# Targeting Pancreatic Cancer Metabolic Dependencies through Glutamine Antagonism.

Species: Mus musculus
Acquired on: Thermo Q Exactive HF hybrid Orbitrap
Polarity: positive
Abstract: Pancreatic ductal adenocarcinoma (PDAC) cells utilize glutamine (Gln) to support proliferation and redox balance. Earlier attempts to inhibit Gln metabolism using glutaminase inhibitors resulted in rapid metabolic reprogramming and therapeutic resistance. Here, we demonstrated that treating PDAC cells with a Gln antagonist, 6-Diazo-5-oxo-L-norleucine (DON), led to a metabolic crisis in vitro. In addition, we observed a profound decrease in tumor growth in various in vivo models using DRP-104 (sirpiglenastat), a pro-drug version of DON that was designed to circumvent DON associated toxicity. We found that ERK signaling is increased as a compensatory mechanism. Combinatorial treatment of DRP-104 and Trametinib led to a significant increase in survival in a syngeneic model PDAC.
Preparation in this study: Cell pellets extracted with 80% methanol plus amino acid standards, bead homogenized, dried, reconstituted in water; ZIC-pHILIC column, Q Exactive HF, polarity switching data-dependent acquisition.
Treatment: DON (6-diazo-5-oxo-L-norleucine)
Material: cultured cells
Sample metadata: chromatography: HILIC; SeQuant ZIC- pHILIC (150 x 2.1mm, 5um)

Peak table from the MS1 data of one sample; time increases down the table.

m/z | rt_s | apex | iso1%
78.019 | 836 | 5.1e4 | -
212.152 | 837 | 1.7e5 | -
191.066 | 837 | 1.3e5 | -
212.206 | 837 | 5.1e4 | -
77.996 | 837 | 4.9e4 | -
386.046 | 840 | 1.0e5 | -
186.077 | 840 | 3.6e4 | -
334.124 | 841 | 3.6e4 | -
412.050 | 843 | 1.2e5 | -
377.013 | 843 | 3.5e4 | -
417.006 | 844 | 2.5e5 | 9
180.045 | 844 | 2.2e5 | -
212.208 | 844 | 3.3e4 | -
77.995 | 845 | 4.4e4 | -
78.018 | 847 | 4.7e4 | -
438.987 | 847 | 4.3e4 | -
158.027 | 847 | 4.0e4 | -
78.007 | 847 | 4.0e4 | -
121.863 | 848 | 5.1e4 | -
130.966 | 848 | 4.5e4 | -
99.044 | 848 | 3.4e4 | -
121.885 | 849 | 6.0e4 | -
261.036 | 851 | 1.9e5 | -
212.039 | 851 | 1.4e5 | 9
109.029 | 851 | 7.9e4 | -
148.060 | 851 | 7.0e4 | -
140.011 | 851 | 6.2e4 | -
274.014 | 851 | 5.8e4 | -
97.029 | 851 | 5.2e4 | -
744.081 | 851 | 5.2e4 | -
78.018 | 851 | 4.7e4 | -
298.992 | 851 | 4.4e4 | -
521.065 | 851 | 4.2e4 | -
494.105 | 851 | 3.9e4 | -
617.947 | 851 | 3.6e4 | -
243.026 | 852 | 2.3e5 | 7
278.063 | 852 | 6.0e4 | -
77.995 | 852 | 5.0e4 | -
372.544 | 852 | 4.7e4 | -
305.000 | 852 | 4.3e4 | -
121.864 | 853 | 5.4e4 | -
360.995 | 853 | 4.4e4 | -
278.021 | 853 | 4.3e4 | -
298.052 | 853 | 3.4e4 | -
84.045 | 854 | 5.6e4 | -
449.076 | 857 | 7.5e4 | -
453.083 | 858 | 4.3e4 | -
370.072 | 860 | 8.5e4 | -
374.080 | 860 | 4.9e4 | -
123.040 | 861 | 3.6e4 | -
77.996 | 862 | 3.7e4 | -
212.152 | 865 | 1.4e5 | -
78.018 | 866 | 3.6e4 | -
212.150 | 869 | 1.1e5 | -
198.943 | 870 | 9.3e4 | -
278.909 | 870 | 4.3e4 | -
220.925 | 871 | 9.9e4 | -
78.019 | 871 | 4.2e4 | -
78.018 | 873 | 4.3e4 | -
104.126 | 874 | 1.2e5 | -
380.857 | 874 | 5.2e4 | -
77.995 | 874 | 4.6e4 | -
300.891 | 876 | 7.2e4 | -
508.001 | 876 | 6.8e4 | -
121.907 | 876 | 4.3e4 | -
104.145 | 876 | 4.0e4 | -
290.145 | 876 | 3.4e4 | -
104.088 | 877 | 1.5e5 | -
262.906 | 877 | 7.4e4 | -
164.930 | 877 | 6.8e4 | -
340.080 | 877 | 5.4e4 | -
187.000 | 877 | 3.8e4 | -
487.552 | 877 | 3.3e4 | -
208.982 | 877 | 3.3e4 | -
104.126 | 878 | 2.0e5 | -
128.953 | 878 | 3.7e4 | -
78.028 | 878 | 3.3e4 | -
104.069 | 880 | 9.6e4 | -
78.018 | 880 | 8.0e4 | -
78.006 | 880 | 7.2e4 | -
121.862 | 880 | 6.4e4 | -
77.995 | 881 | 8.0e4 | -
360.139 | 882 | 3.8e4 | -
291.081 | 882 | 3.5e4 | -
104.145 | 884 | 1.2e5 | -
104.096 | 884 | 9.1e4 | -
313.063 | 884 | 8.4e4 | -
104.071 | 884 | 7.4e4 | -
830.862 | 884 | 5.1e4 | -
78.017 | 884 | 4.5e4 | -
121.904 | 884 | 4.5e4 | -
238.037 | 884 | 4.3e4 | -
134.045 | 884 | 4.2e4 | -
705.938 | 884 | 4.2e4 | -
104.069 | 885 | 1.8e5 | -
78.018 | 885 | 1.0e5 | -
104.095 | 885 | 9.4e4 | -
156.077 | 885 | 8.5e4 | -
78.006 | 885 | 6.2e4 | -
104.339 | 885 | 5.9e4 | -
